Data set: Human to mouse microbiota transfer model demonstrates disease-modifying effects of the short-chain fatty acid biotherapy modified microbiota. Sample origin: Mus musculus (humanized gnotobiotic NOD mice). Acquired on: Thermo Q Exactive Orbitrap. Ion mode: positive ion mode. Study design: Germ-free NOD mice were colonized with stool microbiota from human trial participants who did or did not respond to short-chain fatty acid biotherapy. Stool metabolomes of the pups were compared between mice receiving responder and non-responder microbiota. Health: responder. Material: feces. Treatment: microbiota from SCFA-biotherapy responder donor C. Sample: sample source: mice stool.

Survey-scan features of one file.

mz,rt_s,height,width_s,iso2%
493.1417,471,2.9e6,11,-
234.0877,471,2.8e6,15,-
260.0921,471,2.0e6,20,-
330.1540,471,1.0e6,9,-
166.0867,472,3.7e6,15,-
316.1906,472,3.1e6,14,-
239.1025,472,2.9e6,16,-
320.1254,472,1.4e6,16,-
286.1768,472,1.1e6,52,-
347.1249,472,1.1e6,6,-
437.1919,472,1.1e6,5,-
184.0974,473,3.4e6,30,-
252.0866,473,3.3e6,42,-
235.0605,473,1.4e6,18,-
308.1348,473,1.3e6,18,-
182.0487,473,1.0e6,18,-
400.1593,473,9.7e5,36,-
231.1066,474,5.1e6,24,-
206.0929,474,5.0e6,13,-
198.0876,474,3.5e6,15,-
288.1443,474,3.3e6,42,-
309.1442,474,2.1e6,86,-
369.1772,474,2.0e6,24,-
276.1081,474,1.9e6,29,-
124.0759,474,1.1e6,7,-
126.0439,475,1.4e6,14,-
144.9825,475,1.3e6,23,-
210.0874,475,1.3e6,17,-
306.1186,475,1.3e6,71,-
125.0366,475,1.0e6,15,-
263.1137,475,1.0e6,5,-
196.0610,475,9.5e5,28,-
293.0636,475,4.6e6,14,-
190.1443,475,3.9e6,32,-
124.0489,475,2.5e6,14,-
124.0320,475,2.5e6,7,-
190.0867,475,1.5e6,10,-
280.1400,475,1.2e6,45,-
285.0954,475,1.1e6,12,-
180.1024,476,1.6e6,28,-
290.1717,476,1.5e6,36,-
294.1190,476,9.3e5,14,-
269.1622,477,3.4e6,18,-
120.0559,477,2.7e6,11,-
233.1027,477,2.7e6,24,-
256.3004,477,2.3e6,36,-
333.1574,477,2.3e6,18,-
293.1128,477,1.7e6,27,-
267.0975,477,1.6e6,41,-
598.2876,477,1.2e6,17,-
423.1761,477,1.1e6,34,-
455.1167,478,3.6e6,15,-
301.0858,478,2.4e6,19,-
173.0926,478,1.8e6,14,-
338.1233,478,1.4e6,101,-
234.0435,478,1.3e6,11,-
217.0713,478,1.2e6,48,-
342.1183,478,1.2e6,69,-
352.1698,478,1.1e6,20,-
240.0869,479,2.9e6,56,-
628.1873,479,2.5e6,34,-
556.1561,479,2.4e6,18,-
214.0710,479,2.2e6,35,-
134.0814,479,2.1e6,8,-
209.1029,479,1.6e6,25,-
349.1400,479,1.3e6,18,-
414.1400,479,1.3e6,39,-
452.3223,479,1.0e6,18,-
395.1816,479,9.9e5,13,-
189.0876,480,3.4e6,13,-
238.1442,480,2.6e6,14,-
140.0709,480,2.5e6,17,-
315.1550,480,1.8e6,64,-
124.0527,480,1.4e6,15,-
159.0768,480,1.2e6,9,-
357.1657,480,1.2e6,27,-
236.1286,480,1.1e6,49,-
399.1868,480,1.1e6,18,-
245.1502,480,9.3e5,33,-
318.0974,481,3.4e6,16,-
210.0766,481,2.8e6,31,-
237.0871,481,2.6e6,22,-
194.1181,481,2.4e6,17,-
282.1095,481,1.5e6,21,-
397.1716,481,1.4e6,25,-
209.0926,481,1.4e6,40,-
115.0504,481,1.2e6,14,-
315.0991,481,1.1e6,13,-
286.3110,481,1.0e6,57,-
330.1011,482,4.6e6,18,-
130.0866,482,1.4e6,28,-
264.0990,482,1.3e6,18,-
484.1222,482,1.3e6,11,-
111.0441,483,4.1e6,14,-
265.1173,483,3.9e6,25,-
192.0848,483,2.9e6,15,-
148.0971,483,1.6e6,13,-
701.4942,483,1.4e6,46,-
291.1348,483,9.9e5,20,-
245.1018,484,1.8e6,25,-
